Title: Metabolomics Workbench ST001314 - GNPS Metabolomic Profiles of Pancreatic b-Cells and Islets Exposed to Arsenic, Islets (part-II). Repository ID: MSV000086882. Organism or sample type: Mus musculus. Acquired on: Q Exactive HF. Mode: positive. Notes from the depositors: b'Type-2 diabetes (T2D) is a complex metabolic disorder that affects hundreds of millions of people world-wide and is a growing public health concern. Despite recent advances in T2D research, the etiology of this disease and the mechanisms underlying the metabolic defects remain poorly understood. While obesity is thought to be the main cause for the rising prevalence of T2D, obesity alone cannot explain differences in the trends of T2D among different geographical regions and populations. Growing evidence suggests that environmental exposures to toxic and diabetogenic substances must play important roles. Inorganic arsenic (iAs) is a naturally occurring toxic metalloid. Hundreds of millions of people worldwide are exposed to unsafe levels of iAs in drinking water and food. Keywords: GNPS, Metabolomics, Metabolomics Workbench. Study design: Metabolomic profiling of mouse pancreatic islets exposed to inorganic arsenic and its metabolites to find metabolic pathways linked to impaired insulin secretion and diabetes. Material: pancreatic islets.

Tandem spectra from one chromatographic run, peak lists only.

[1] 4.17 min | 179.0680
56.942 84
72.937 165
74.953 156
84.960 293
86.955 74
86.993 44
88.932 53
88.952 46
88.967 62
90.948 434
102.969 62
103.939 143
104.963 489
105.956 64
106.942 42
108.958 97
116.961 44
118.943 370
119.019 165
121.949 99
122.974 198
130.981 48
132.955 309
132.996 66
136.953 351
146.971 59
146.994 100
147.018 76
147.965 130
150.969 359
151.008 60
159.013 166
164.948 129
165.005 63
165.976 74
179.064 999

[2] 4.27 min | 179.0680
56.942 148
72.937 340
74.953 258
84.960 547
86.954 128
88.933 103
88.952 98
88.969 140
90.948 902
102.969 119
103.939 261
104.963 999
108.958 133
116.977 129
118.943 598
119.000 103
119.018 428
119.085 105
121.950 167
122.974 394
124.973 137
132.959 590
132.998 194
133.978 150
136.953 717
146.972 132
146.995 176
147.018 154
147.966 307
150.968 635
151.008 101
159.012 276
164.949 212
164.979 97
165.006 98
165.976 134

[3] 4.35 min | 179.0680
56.943 92
72.937 166
74.953 134
84.960 307
86.955 76
88.953 63
88.967 60
90.948 405
102.970 61
103.939 166
104.963 476
106.943 54
108.959 67
118.942 320
119.018 235
121.951 89
122.974 180
124.973 61
132.959 296
132.999 81
133.979 73
136.954 296
146.971 58
146.995 98
147.015 65
147.967 182
148.965 57
150.968 323
151.010 67
159.014 135
160.963 59
164.949 93
164.979 60
165.007 52
165.976 61
179.064 999

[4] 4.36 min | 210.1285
121.082 10
122.090 46
123.096 21
136.106 30
137.112 22
147.099 31
148.106 89
149.079 137
149.111 39
150.085 529
150.108 11
151.091 248
163.117 51
164.124 48
173.079 27
174.085 23
191.089 275
192.095 999
193.101 476
194.105 19
210.128 34

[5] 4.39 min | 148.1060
84.960 163
102.970 12
106.992 6
111.023 10
120.088 16
121.083 149
146.092 8
148.106 999

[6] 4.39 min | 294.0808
56.965 67
84.960 63
136.106 11
137.112 18
178.048 87
179.053 77
193.070 10
196.059 49
197.064 42
206.043 14
208.058 13
211.044 11
219.074 48
220.080 51
221.089 35
222.095 32
224.052 22
234.061 12
235.069 13
238.090 12
239.100 12
247.070 51
248.077 107
248.901 27
265.079 363
266.086 999
266.910 13
267.089 54
280.108 19
283.090 122
284.096 340
285.100 20
294.080 77

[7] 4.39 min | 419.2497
147.100 13
148.106 34
149.079 51
149.111 14
150.085 209
151.091 101
163.117 25
164.124 24
191.089 252
192.096 999
193.102 490
194.106 24
210.128 637
211.132 37

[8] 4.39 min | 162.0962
55.935 51
56.942 122
71.929 39
72.937 214
74.953 236
86.953 145
88.932 32
88.968 614
89.940 44
90.948 160
99.935 102
100.933 70
101.008 32
102.948 89
104.963 999
105.935 215
117.946 62
118.942 151
119.019 54
122.090 67
122.974 92
123.096 150
123.946 46
132.958 349
133.084 82
134.090 153
135.097 59
136.106 719
137.112 937
137.136 34
144.079 26
145.083 126
146.090 156
147.097 72
149.962 25
150.969 214

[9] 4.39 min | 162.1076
70.942 16
72.957 7
84.960 418
86.973 12
88.952 32
98.987 17
102.969 134
103.940 8
116.947 8
116.999 13
117.067 8
118.073 7
119.070 7
120.077 13
120.979 42
121.084 13
121.950 8
130.963 13
132.078 43
133.084 76
134.092 83
134.958 7
135.010 12
135.099 437
136.106 409
144.078 35
144.993 8
145.084 58
146.090 20
148.973 28
160.094 7
162.109 999

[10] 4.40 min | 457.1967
56.965 62
178.048 90
179.053 78
192.096 32
196.058 72
197.064 53
219.074 66
220.081 68
221.090 54
222.096 31
224.053 26
247.069 94
248.076 119
249.082 37
264.072 60
265.079 615
266.086 999
267.091 308
268.095 23
280.100 21
283.090 191
284.096 325
285.100 97
320.084 36
321.091 74
322.100 44
410.163 28
411.169 105
412.175 89
437.152 38
438.158 123
439.163 129
440.165 54
454.174 32
455.183 151
457.190 247

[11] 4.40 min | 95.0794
52.025 21
67.054 68
68.057 33
78.019 24
95.079 999

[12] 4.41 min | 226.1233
90.976 13
98.090 12
133.084 23
134.090 114
135.062 17
135.096 67
136.070 78
137.075 27
150.085 11
151.088 30
153.103 10
161.078 31
161.103 53
162.084 262
162.106 29
163.090 121
179.082 11
179.111 524
180.118 999
180.156 16
181.124 38
190.080 21
191.087 11
208.083 12
208.118 17
209.097 29
212.966 17
226.123 570

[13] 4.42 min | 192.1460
122.090 162
123.097 22
145.084 18
146.090 17
147.098 26
148.106 189
149.111 33
150.085 999
150.129 13
151.091 180
173.078 32
174.085 37

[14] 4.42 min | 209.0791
121.084 32
122.090 52
134.092 12
135.099 22
136.106 41
146.093 17
147.099 76
148.072 35
148.106 99
149.079 418
149.106 15
150.085 583
151.091 89
162.111 36
163.118 77
164.124 13
172.072 14
173.079 40
174.085 18
190.083 65
191.089 791
192.095 999
193.102 124

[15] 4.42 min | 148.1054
80.260 54
84.960 619
94.250 52
121.084 562
122.090 999

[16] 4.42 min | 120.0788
71.951 25
78.997 19
84.960 999
88.952 48
93.012 16
93.067 19
94.072 35
95.079 10
97.006 32
102.970 84
104.947 32
106.963 17
111.023 49
120.076 12

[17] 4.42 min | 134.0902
84.960 999
88.075 11
102.970 122
120.981 16
134.090 330

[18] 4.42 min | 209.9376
122.090 43
123.097 17
136.106 21
137.113 20
147.100 46
148.106 87
149.079 162
149.109 19
150.085 479
150.112 21
151.091 204
162.112 16
163.116 60
164.122 33
173.079 26
174.085 17
191.089 323
192.054 26
192.095 999
193.102 361

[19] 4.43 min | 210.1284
122.090 32
123.098 19
136.105 20
147.099 16
148.106 73
149.079 126
149.106 24
150.085 491
151.091 217
163.116 53
164.121 36
173.079 26
174.085 21
191.089 256
192.054 33
192.095 999
192.137 22
193.102 491
193.141 29
210.129 33

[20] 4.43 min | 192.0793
122.090 147
123.096 22
145.084 15
146.090 12
147.098 27
148.106 184
149.079 11
149.112 24
150.085 999
150.108 23
151.091 129
164.100 11
173.079 35
174.086 35

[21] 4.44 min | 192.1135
122.090 143
123.096 23
127.956 12
145.084 12
145.967 13
146.090 15
147.097 22
148.106 175
149.111 35
150.085 999
151.091 215
173.078 31
174.085 38

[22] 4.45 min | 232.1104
52.001 37
84.959 79
96.005 101
97.012 73
158.929 45
173.017 47
174.129 124
174.954 45
175.004 53
182.900 37
183.912 356
186.964 44
187.028 134
187.086 64
187.120 44
199.942 86
201.015 47
201.920 102
203.941 47
214.076 106
215.083 105
217.952 173
218.948 46
219.025 114
232.110 999

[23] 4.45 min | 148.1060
84.960 999
88.076 30
97.007 24
102.970 177
106.992 27
111.023 68
120.981 45
121.027 26
121.083 56
125.003 60
139.019 21
148.106 263

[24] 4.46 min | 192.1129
58.065 34
84.960 999
88.952 19
98.986 23
102.970 186
103.939 58
116.987 35
120.981 53
121.950 36
122.090 15
123.097 32
124.100 53
130.964 28
134.091 18
134.958 14
134.995 73
135.044 208
135.096 66
144.994 42
147.966 90
148.105 33
148.975 149
149.012 16
149.111 18
150.086 73
150.116 92
151.091 157
152.094 499
153.095 14
162.086 15
163.003 87
163.092 59
165.977 55
166.986 56
175.089 24
181.011 16

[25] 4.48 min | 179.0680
72.937 130
74.953 87
84.960 294
86.954 63
88.932 54
88.952 47
88.968 59
90.948 375
102.970 54
103.939 128
104.963 400
105.003 41
108.958 65
116.976 50
118.942 224
119.019 196
119.086 51
121.949 75
122.974 153
124.973 42
132.955 300
132.998 63
136.953 259
137.029 48
146.971 66
146.994 63
147.018 81
147.966 111
150.968 268
151.009 65
159.012 143
161.011 46
164.949 64
164.978 46
165.975 95
179.064 999

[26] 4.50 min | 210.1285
122.090 39
123.096 12
136.106 22
137.112 24
145.967 16
147.100 27
148.106 79
149.079 122
149.111 26
150.085 476
151.091 221
151.117 16
163.117 49
164.124 36
173.079 15
174.084 18
191.089 259
192.054 20
192.096 999
193.102 464
193.162 12
194.105 21
210.126 44

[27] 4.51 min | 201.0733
76.933 14
80.945 11
84.959 34
93.936 19
102.090 15
106.943 73
108.959 126
114.055 25
116.966 31
124.956 20
130.982 34
132.903 33
134.938 13
136.955 18
140.950 11
144.013 73
144.997 112
154.940 20
154.965 123
156.996 19
159.013 340
160.014 19
161.011 13
169.014 22
170.971 21
172.951 45
176.979 19
182.900 24
186.966 56
187.020 294
190.960 21
201.073 999

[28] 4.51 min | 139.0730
74.096 966
84.960 999
88.952 422
96.078 62
97.064 30
102.970 180
106.963 89
111.023 122
114.089 198
120.980 63
125.038 30
139.077 83

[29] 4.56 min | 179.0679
56.942 63
72.937 130
74.952 127
84.960 270
86.955 54
88.952 49
88.969 71
90.948 307
102.947 49
102.970 58
103.939 52
104.963 421
108.958 58
116.963 68
118.942 238
119.018 234
121.950 56
122.974 160
132.955 349
132.997 65
133.979 50
136.953 285
137.029 48
146.971 67
146.994 72
147.019 105
147.966 133
150.967 269
151.009 61
159.013 154
160.962 61
164.949 78
164.980 60
165.007 50
165.976 66
179.064 999

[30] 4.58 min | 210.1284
84.959 24
90.948 11
122.090 39
123.097 15
127.956 11
132.958 15
136.106 25
137.112 20
145.967 35
147.099 22
148.105 75
149.079 118
149.112 28
149.961 16
150.085 473
150.108 11
150.968 26
151.041 32
151.091 225
163.117 46
163.976 31
164.123 45
164.948 10
173.079 20
174.084 19
177.964 13
177.995 11
191.089 265
191.129 11
192.095 999
193.101 487
194.105 23

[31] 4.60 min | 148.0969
84.960 999
88.076 27
88.952 10
97.007 22
102.970 188
106.991 22
111.023 72
120.981 50
121.027 26
125.003 50
134.997 10
139.019 19
148.098 18

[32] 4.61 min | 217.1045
56.965 14
84.959 37
141.022 23
144.997 15
154.996 18
159.033 14
160.918 11
167.001 20
170.990 19
173.005 57
183.911 18
185.009 164
186.971 18
187.016 14
189.002 82
189.038 18
198.985 13
199.022 30
202.964 32
203.018 446
204.019 23
217.104 999

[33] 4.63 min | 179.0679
56.942 24
72.937 76
74.952 46
84.959 125
86.954 39
86.992 23
88.932 18
88.952 29
90.947 134
102.970 22
103.939 45
104.963 172
105.003 21
105.956 17
108.958 24
116.962 20
118.943 107
119.018 77
121.949 39
122.974 69
123.967 24
132.955 107
132.999 21
136.953 116
146.970 32
146.993 29
147.018 45
147.965 40
148.965 21
150.968 121
151.007 28
159.012 49
160.964 17
164.949 35
165.006 19
179.066 999

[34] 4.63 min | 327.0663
98.984 115
174.992 29
194.997 48
213.008 999
214.010 41
223.003 15
227.024 15
327.066 845

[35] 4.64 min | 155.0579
72.937 14
80.993 25
84.960 57
86.954 54
86.964 27
90.903 67
90.948 22
95.008 50
97.008 14
99.003 111
104.963 44
106.944 29
108.958 37
109.065 12
111.023 25
113.019 999
122.929 36
122.974 19
123.003 80
127.034 47
136.954 10
136.991 12
140.941 59
141.013 529

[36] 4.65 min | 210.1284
84.959 41
104.963 20
105.934 19
122.090 37
123.097 15
123.945 16
127.956 16
132.957 29
136.105 24
137.111 25
145.966 69
147.099 31
148.105 77
149.078 120
149.111 40
149.961 30
150.085 456
150.112 20
150.968 36
151.039 63
151.091 224
163.115 40
163.976 73
164.122 32
164.948 20
167.970 14
173.077 17
174.085 20
177.965 30
177.997 17
179.067 20
191.089 253
192.054 20
192.096 999
193.101 491
194.105 12

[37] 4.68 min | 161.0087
80.945 114
84.959 104
88.021 125
88.952 51
92.950 137
96.938 458
98.957 126
102.948 63
103.939 114
111.043 90
113.018 81
114.948 326
115.015 502
116.052 70
116.966 295
118.961 118
119.951 62
121.950 86
127.035 216
128.964 78
129.031 386
130.981 161
131.953 87
132.957 435
132.980 214
133.025 87
133.064 112
144.976 69
144.997 108
146.973 269
146.993 999
147.021 119
147.994 55
156.998 57
159.014 972
161.010 645

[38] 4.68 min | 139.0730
74.096 999
75.031 19
84.960 823
88.953 375
96.078 60
97.007 46
97.065 40
102.970 187
106.963 58
111.023 95
112.965 23
114.089 177
120.980 58
125.038 30
139.076 72

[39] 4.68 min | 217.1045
56.965 14
80.947 25
84.959 36
129.070 14
141.022 17
144.997 13
154.995 31
155.068 16
158.989 15
173.005 68
174.981 12
183.912 16
184.973 21
185.008 160
186.009 15
186.969 23
187.021 19
189.002 93
198.986 19
199.023 38
202.964 28
203.018 483
204.019 18
217.105 999

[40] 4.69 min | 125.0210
78.997 58
88.952 147
92.949 32
93.013 121
97.007 175
97.065 38
111.023 999
